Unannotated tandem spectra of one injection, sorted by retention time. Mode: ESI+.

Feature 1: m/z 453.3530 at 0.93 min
83.0902 6
100.1153 100
101.1204 7
110.0620 6
111.0465 12
112.0792 7
128.0761 12
130.0575 5
140.0751 8
182.1597 55
183.1567 12
209.1711 44
210.1556 42
211.1604 7
226.1908 18
326.2940 13
343.3108 9
453.3572 7

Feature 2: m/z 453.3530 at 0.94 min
82.0648 6
83.0867 11
100.1161 100
110.0619 7
111.0483 21
139.0914 8
140.0783 8
182.1596 75
183.1631 8
209.1686 59
210.1545 80
211.1571 7
226.1996 15
227.1770 10
326.2888 20
336.2395 6
343.3227 6
453.3511 12

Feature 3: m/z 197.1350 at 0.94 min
70.0683 100
72.0848 16
83.0619 17
84.0478 89
86.0983 20
94.0699 23
98.0663 33
107.0554 23
107.0695 16
108.0677 18
108.0828 16
115.0065 25
120.9629 17
124.1160 24
138.9917 20
150.8629 34
154.0794 45
158.9942 15

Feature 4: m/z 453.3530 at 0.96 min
82.0686 7
100.1153 100
101.1185 9
110.0616 10
111.0476 12
112.0826 5
128.0751 7
139.0918 6
182.1579 88
183.1653 10
209.1714 50
210.1545 47
211.1605 5
226.1966 21
326.2884 7
336.2337 6
343.3154 7
453.3506 12

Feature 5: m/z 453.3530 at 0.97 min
83.0894 6
100.0791 11
100.1157 100
101.1183 8
110.0624 6
111.0485 15
128.0747 7
140.0747 6
182.1591 79
183.1606 10
209.1702 47
210.1566 51
226.1987 11
227.1830 7
326.2853 14
343.3157 9
435.3460 6
453.3535 13

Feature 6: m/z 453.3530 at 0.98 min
83.0888 5
98.1016 5
100.1157 100
101.1198 6
111.0473 14
128.0778 7
140.0727 8
182.1586 74
183.1631 9
209.1705 52
210.1555 64
211.1633 7
226.1980 21
227.1828 5
326.2859 12
336.2278 7
343.3175 7
453.3554 12

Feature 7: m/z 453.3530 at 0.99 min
82.0686 5
83.0885 5
100.0786 6
100.1161 100
101.1179 6
110.0637 8
111.0469 12
128.0743 6
139.0925 7
182.1585 63
183.1621 7
209.1700 51
210.1552 53
226.1982 14
227.1788 7
326.2839 7
343.3121 7
453.3517 12

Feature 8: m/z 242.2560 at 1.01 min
70.0684 33
84.0472 100
86.0990 71
88.0787 35
91.0584 29
97.0788 8
98.0621 17
103.0573 46
113.0506 14
114.0965 15
116.0548 13
120.0852 60
126.0459 8
130.0727 11
151.0556 18
152.0621 30
154.0783 65
169.0805 13

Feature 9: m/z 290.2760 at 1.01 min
74.0633 4
88.0792 100
89.0825 3
118.0899 14
242.2542 78
243.2574 13
272.2656 2
290.2765 2

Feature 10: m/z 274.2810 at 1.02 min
84.0466 37
88.0821 11
97.0346 16
100.0806 6
102.0907 6
103.0577 44
106.0892 5
107.0519 6
114.0582 6
118.0686 11
119.0787 9
120.0845 100
121.0864 8
130.0559 7
130.0727 10
132.0867 5
256.2708 8
274.2806 12

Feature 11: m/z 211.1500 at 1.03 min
68.0504 5
70.0682 100
71.0719 7
72.0480 14
86.1003 19
98.0642 33
110.0585 5
113.0445 6
114.0947 13
125.0762 8
137.0728 8
138.1325 42
139.1355 5
140.0553 7
153.0682 11
154.0787 20
167.0551 6
211.1504 6

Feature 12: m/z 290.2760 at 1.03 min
74.0629 4
88.0792 100
89.0817 4
118.0895 13
242.2541 76
243.2578 13
272.2673 2
290.2745 3

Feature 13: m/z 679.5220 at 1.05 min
100.1155 38
182.1588 29
209.1706 79
210.1553 100
211.1579 8
226.1966 11
228.1665 8
326.2867 17
336.2354 20
337.2282 9
435.3408 17
436.3352 9
452.3697 14
453.3560 8
552.4584 8
661.5121 20
662.5137 7
679.5232 100

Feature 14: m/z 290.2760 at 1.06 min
74.0634 3
88.0791 100
89.0849 3
118.0897 10
130.9950 3
242.2540 77
243.2573 11
272.2635 2

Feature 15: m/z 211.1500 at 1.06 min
70.0684 100
71.0737 10
84.0860 5
86.1008 25
96.0838 6
98.0635 56
112.0286 5
114.0960 9
125.0734 10
126.0818 5
137.0743 5
138.1322 44
140.0543 7
153.0722 19
154.0778 35
167.0667 6
170.1592 9
211.1479 6

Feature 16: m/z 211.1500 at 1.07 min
70.0685 100
72.0460 5
86.1005 21
97.0800 5
98.0634 42
99.0670 5
104.9617 10
114.0940 9
120.9588 9
125.0738 8
138.1300 41
138.9686 6
140.0553 6
140.1437 5
153.0710 13
154.0768 30
167.0642 11
211.1528 6

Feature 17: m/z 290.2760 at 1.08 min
74.0640 5
88.0791 100
89.0820 3
112.9843 4
118.0900 11
130.9969 7
242.2552 66
243.2576 10

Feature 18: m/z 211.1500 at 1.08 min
70.0684 100
71.0674 16
72.0484 21
86.1004 17
98.0634 71
104.9618 11
110.0637 7
114.0957 11
120.9549 14
122.9734 12
125.0728 20
137.0767 17
138.1313 33
140.0551 22
141.0551 6
153.0703 7
154.0747 33
167.0685 11

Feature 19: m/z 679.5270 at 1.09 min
100.1154 36
182.1590 29
209.1703 75
210.1559 100
211.1568 10
226.1972 12
228.1642 8
326.2869 16
336.2355 20
337.2287 9
435.3415 16
436.3309 7
452.3675 16
453.3600 7
552.4589 9
661.5146 17
662.5184 8
679.5238 100

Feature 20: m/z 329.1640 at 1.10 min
71.0877 9
82.0686 10
84.0475 15
88.1168 12
91.0592 13
96.0854 13
98.0665 9
100.0787 10
113.9680 7
114.0944 100
124.0829 8
153.9994 6
154.0693 7
156.1386 6
170.1585 50
171.1623 12
198.9433 6
301.1739 12

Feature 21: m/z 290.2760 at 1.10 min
74.0627 3
88.0790 100
89.0828 3
112.9828 2
118.0907 12
130.9953 4
242.2547 78
243.2574 12
290.2781 3

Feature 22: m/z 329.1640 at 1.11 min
69.0434 12
72.0864 8
84.0466 25
96.0836 15
99.0406 14
100.0789 11
114.0951 100
116.0845 12
132.0851 11
158.1011 17
170.0956 10
170.1574 61
171.1048 18
180.9199 14
197.0653 9
245.8948 8
254.0904 9
301.1726 35

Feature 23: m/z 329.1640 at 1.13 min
84.0479 17
86.0986 13
91.0537 19
96.0841 13
97.0314 12
111.0466 14
114.0954 100
135.0240 13
170.1585 92
171.0827 11
171.1098 12
184.1156 10
198.1539 11
198.9427 12
210.8746 9
232.1200 16
301.1809 40
329.1674 12

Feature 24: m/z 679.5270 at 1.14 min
100.1157 35
182.1594 26
209.1704 70
210.1557 94
211.1582 7
226.1968 12
326.2867 18
336.2349 19
337.2271 8
343.3117 8
435.3428 11
436.3324 8
452.3703 15
453.3607 7
552.4611 7
661.5147 20
662.5171 7
679.5253 100

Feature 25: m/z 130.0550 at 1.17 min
56.0583 5
77.0417 22
78.0463 12
79.0561 4
83.9984 5
84.0468 100
85.0559 21
89.0466 5
91.0527 4
100.9556 4
103.0573 33
104.0567 5
111.9892 5
115.0565 6
118.0652 5
122.9629 12
128.0638 5

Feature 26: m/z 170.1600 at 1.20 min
60.9884 12
71.9295 8
72.9371 10
79.0014 18
79.0623 9
84.0475 100
88.9836 18
91.0557 11
115.0043 10
115.0572 19
116.0646 11
117.0528 8
125.0494 9
127.0586 16
128.0521 12
128.0668 12
142.0760 11
144.0837 12

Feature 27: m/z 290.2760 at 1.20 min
81.0365 8
88.0781 79
91.0572 22
92.0602 11
112.9862 21
117.0583 9
118.0919 9
119.0700 9
120.9589 91
121.0895 8
130.9951 24
138.9686 100
156.9781 12
179.1663 8
226.2559 8
242.2557 79
243.2650 9
290.2743 12

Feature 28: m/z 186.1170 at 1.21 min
84.0485 100
85.0482 13
91.0519 12
115.0592 24
119.0828 9
128.0637 13
129.0739 18
130.0524 12
133.0219 6
153.0727 6
154.0776 8
155.0906 18
157.0689 11
167.0726 6
169.1015 6
171.0835 7
172.0782 6
172.0945 9

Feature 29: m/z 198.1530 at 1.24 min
70.0690 4
72.0479 7
72.9394 8
72.9890 5
78.9853 4
85.0469 5
86.0096 8
96.9879 5
120.9578 100
121.9583 6
122.9528 9
127.0583 4
128.0512 4
138.9556 28
138.9673 34
139.0910 4
140.9420 5
156.9709 5

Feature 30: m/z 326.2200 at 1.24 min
109.9733 3
167.0742 3
168.0858 100
169.0912 12
170.1000 11
171.1053 4
180.9261 4
198.9359 17
209.8795 31
210.8806 5
212.1491 58
213.1523 12
216.9418 2
226.9300 3
227.8901 9
282.1553 9
283.1603 4
326.2214 19

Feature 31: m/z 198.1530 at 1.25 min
72.9893 15
78.9996 13
81.0712 6
82.0709 5
86.0071 7
96.9920 16
105.0737 11
106.9946 9
115.0582 8
120.9575 100
138.9640 70
140.9643 12
140.9824 11
154.0689 7
155.0811 9
156.9692 12
162.0234 8
167.0752 15

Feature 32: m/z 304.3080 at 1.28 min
115.1475 3
130.0678 2
130.9973 2
131.0965 3
141.0689 3
195.1030 3
196.0841 2
198.9386 6
205.0776 3
209.8793 3
212.2429 100
213.2457 15

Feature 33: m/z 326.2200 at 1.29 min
97.0815 8
100.0242 4
115.0607 5
168.0857 60
170.1035 9
180.9220 6
198.9386 26
209.8784 100
210.8799 9
212.1455 30
213.1474 8
226.9355 8
227.8913 43
229.0756 9
232.9687 5
245.9016 6
282.1566 5
326.2192 19

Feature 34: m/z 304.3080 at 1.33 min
58.0708 2
65.0419 4
91.0575 100
92.0622 13
107.0575 2
110.0282 5
123.0054 3
137.1115 2
158.1000 3
159.0719 4
159.9723 2
169.0368 2
173.9872 3
180.9810 3
198.9372 6
204.0871 2
212.2457 20

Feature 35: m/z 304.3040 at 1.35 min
71.0161 4
83.0557 4
91.0575 100
103.0589 8
115.0596 5
118.0765 4
119.0830 6
120.0820 14
121.0334 5
130.0706 9
137.1100 10
151.9284 6
191.0891 5
200.9412 4
207.8855 6
209.8859 7
212.2415 19
212.2550 9

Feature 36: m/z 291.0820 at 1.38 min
79.0588 9
81.0727 9
88.0794 20
91.0574 16
105.0731 7
107.0527 6
107.0912 6
112.0822 10
116.0556 6
117.0359 6
120.9571 84
138.9687 100
167.9998 13
182.0760 9
202.0854 6
204.9935 6
242.2558 16
247.1028 6

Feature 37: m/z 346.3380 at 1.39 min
124.0808 17
130.0685 10
141.0727 9
170.0852 8
170.9876 11
232.1183 16
240.9048 11
254.2783 9
258.9010 100
260.9009 8
276.9146 72
280.3059 12
282.3270 9
290.2939 8
292.3057 55
298.3256 25
310.3083 60
311.3161 8

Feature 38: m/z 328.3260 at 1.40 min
81.0721 5
91.0774 10
99.0058 8
116.0772 4
126.0962 4
167.0656 5
180.9197 12
198.9353 60
199.9394 5
200.9328 5
209.8798 100
210.8827 18
211.8777 8
216.9501 5
218.9384 6
226.9184 10
227.8895 56
282.3254 4

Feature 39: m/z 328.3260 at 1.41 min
93.0698 4
105.0770 4
115.0573 4
118.0663 6
180.9230 14
198.9347 48
199.9310 18
209.8796 100
210.1091 5
210.8833 17
211.8721 4
211.8833 7
216.9450 8
226.9405 6
227.8909 55
228.8909 6
245.9034 16
268.9039 5

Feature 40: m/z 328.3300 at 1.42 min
72.0439 5
81.0721 13
83.0527 4
99.0052 10
100.0785 3
103.0568 6
180.9258 16
198.9361 33
209.8792 100
210.8845 8
211.8857 11
227.8885 46
228.8884 11
229.8870 4
245.8988 14
254.2955 7
298.3150 6
310.3147 6

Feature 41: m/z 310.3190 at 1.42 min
134.0629 5
138.9693 4
146.0349 3
158.1222 6
164.9253 5
193.0783 5
198.9311 5
206.0856 9
207.0994 4
209.8794 100
210.8844 22
210.9359 11
211.8732 5
211.8896 4
227.8907 27
228.8928 5
245.9012 6
250.9081 5

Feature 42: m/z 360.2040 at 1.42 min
77.0424 7
79.0565 6
93.0743 5
103.0581 73
104.0618 6
107.0542 15
131.0557 17
168.0845 62
169.0892 12
170.1021 6
198.9226 5
212.1497 100
213.1404 5
213.1555 10
258.8998 7
276.9175 9
316.1351 5
360.2022 32

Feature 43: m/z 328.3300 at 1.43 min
78.0416 4
91.0563 3
95.0902 4
99.0042 3
115.0584 3
124.0218 3
180.9159 13
198.9364 34
199.9331 4
200.9319 3
209.8794 100
210.8797 10
227.8876 66
228.8990 4
229.8856 4
245.9008 5
310.3150 3
315.1903 4

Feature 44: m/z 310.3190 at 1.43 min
67.0576 4
79.0569 5
91.0605 8
139.1190 4
146.0912 4
158.0955 5
180.9247 4
182.9427 5
198.9393 5
205.0708 4
206.0808 4
209.8788 100
210.8866 16
210.9388 5
211.8788 9
227.8868 24
228.9005 5
250.9070 4

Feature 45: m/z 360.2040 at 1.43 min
77.0433 8
79.0596 13
101.9712 7
103.0576 80
104.0631 5
107.0519 25
131.0565 6
140.0720 6
168.0842 56
169.0895 9
170.1032 13
212.1489 100
213.1517 14
226.0954 5
242.9081 6
258.9044 11
316.1360 6
360.2034 28

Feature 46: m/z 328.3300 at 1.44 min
87.0454 5
103.0600 4
133.0074 3
158.1021 5
180.9253 11
181.0711 3
186.2202 3
198.9362 35
201.9415 3
209.8790 100
210.8797 8
211.8768 10
216.9373 3
216.9531 6
227.8900 39
228.8916 4
245.8987 9
254.9214 3

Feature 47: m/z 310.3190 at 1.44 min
79.0583 3
100.1176 3
138.9689 3
150.0199 3
183.0624 3
191.8676 4
198.9319 7
199.9358 4
209.8770 100
210.8829 16
210.9336 3
211.8767 6
212.8841 3
227.8891 12
228.8972 3
229.8938 4
245.8980 5
250.9043 9

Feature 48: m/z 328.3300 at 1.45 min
99.0041 4
120.9534 4
138.9740 4
151.1189 4
180.9249 4
182.9336 10
184.0433 3
198.9370 37
209.8780 100
210.8786 5
211.8804 4
216.9478 7
227.8868 26
229.8932 3
230.8854 3
243.1501 3
245.9047 5
247.8961 3

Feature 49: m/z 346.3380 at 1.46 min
115.0009 20
121.1439 13
130.0689 13
172.0778 17
173.0916 12
174.1314 11
181.0652 25
209.8796 11
240.8960 11
242.9066 12
258.9016 100
259.8962 36
260.9094 14
276.9138 42
277.9142 17
280.3081 11
298.3100 29
310.3236 45

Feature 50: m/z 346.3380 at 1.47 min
93.0729 19
95.0889 28
102.0474 13
103.0586 19
105.0717 16
115.0007 12
118.0720 12
129.0720 11
133.0110 47
145.0114 15
161.0065 17
169.1003 11
170.9966 13
258.9031 100
259.8997 24
260.9060 21
276.9156 50
287.1182 11

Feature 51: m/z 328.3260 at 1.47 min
79.0553 4
142.9970 4
143.0797 4
154.0536 5
179.9572 4
198.9344 29
200.9308 8
209.8796 100
210.8814 8
211.8798 5
215.0470 5
216.9463 8
223.0815 6
227.8907 33
228.8803 8
229.8880 7
245.8986 6
285.1285 8

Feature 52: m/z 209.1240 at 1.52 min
69.0717 10
72.0464 11
77.0373 9
77.0425 9
78.9893 30
95.0527 8
100.0200 11
102.0406 12
104.9622 28
107.0523 100
120.9573 78
122.9554 11
126.9537 11
138.9699 18
140.9660 32
146.0691 21
166.0549 10
195.1052 10

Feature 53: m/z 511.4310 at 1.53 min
86.1006 3
88.1149 5
100.1146 12
110.0637 3
111.0465 8
152.1474 4
170.1588 100
171.1618 12
182.1605 21
197.1714 6
198.1541 59
199.1554 11
209.1665 14
210.1584 28
211.1580 7
298.2672 3
314.2811 14
336.2391 5

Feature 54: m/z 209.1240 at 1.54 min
70.0672 11
77.0443 11
78.9872 34
80.9875 14
91.0565 10
95.0496 9
103.0582 11
104.9595 20
107.0520 100
108.0543 29
114.9051 13
120.9596 96
121.0640 15
135.0824 16
138.0400 13
138.9654 17
140.0544 27
154.0799 12

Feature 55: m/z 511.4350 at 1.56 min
83.0877 5
88.1153 8
100.1200 7
110.0623 5
116.0495 5
127.0466 5
135.0336 6
140.0765 7
170.1598 100
171.1523 5
171.1656 5
171.9652 5
182.1580 22
198.1557 54
199.1547 5
209.1703 6
210.1547 21
314.2775 7

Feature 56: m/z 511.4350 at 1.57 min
81.0375 6
100.1132 15
111.0507 6
153.1228 15
161.0428 7
170.1586 100
171.1599 19
182.1527 9
198.1558 33
206.1158 7
209.1684 7
210.1514 26
211.1539 10
226.1944 5
242.0974 5
263.1900 5
314.2946 14
366.2341 5

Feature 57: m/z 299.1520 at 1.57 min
79.0584 9
84.0484 49
86.0994 100
91.0562 9
104.9567 7
121.9149 9
144.0688 6
151.0698 7
174.1234 6
178.9888 18
180.0777 10
181.0794 11
182.9326 10
198.9352 26
200.9299 30
204.9389 8
208.0732 11
225.1232 9

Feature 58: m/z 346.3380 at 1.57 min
79.0585 7
88.0797 23
103.0600 8
120.0851 19
144.0749 12
145.0157 10
166.0837 9
180.0804 16
193.1179 10
198.9987 10
200.9819 8
240.8923 8
258.9058 100
265.0859 13
271.7338 9
276.9176 25
298.2865 9
298.3203 19

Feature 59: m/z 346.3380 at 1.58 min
93.0663 14
96.0766 9
105.0727 8
112.0783 9
119.0886 6
130.0712 7
145.0088 12
150.0592 6
222.9805 7
239.0869 8
240.8972 15
246.9273 6
258.9059 100
261.1471 6
275.1302 7
276.9134 39
298.3216 15
300.1087 8

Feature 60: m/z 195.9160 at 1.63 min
72.9864 5
79.0410 6
79.9918 5
89.9321 8
93.9965 6
98.0120 5
98.0644 6
102.0531 6
117.0723 6
120.9586 100
121.9583 19
136.0587 5
138.9559 52
138.9712 39
140.9663 8
144.0583 6
151.0811 5
165.0764 5

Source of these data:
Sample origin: Rhizoctonia solani
Acquired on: Xevo G2 Q-Tof
Preparation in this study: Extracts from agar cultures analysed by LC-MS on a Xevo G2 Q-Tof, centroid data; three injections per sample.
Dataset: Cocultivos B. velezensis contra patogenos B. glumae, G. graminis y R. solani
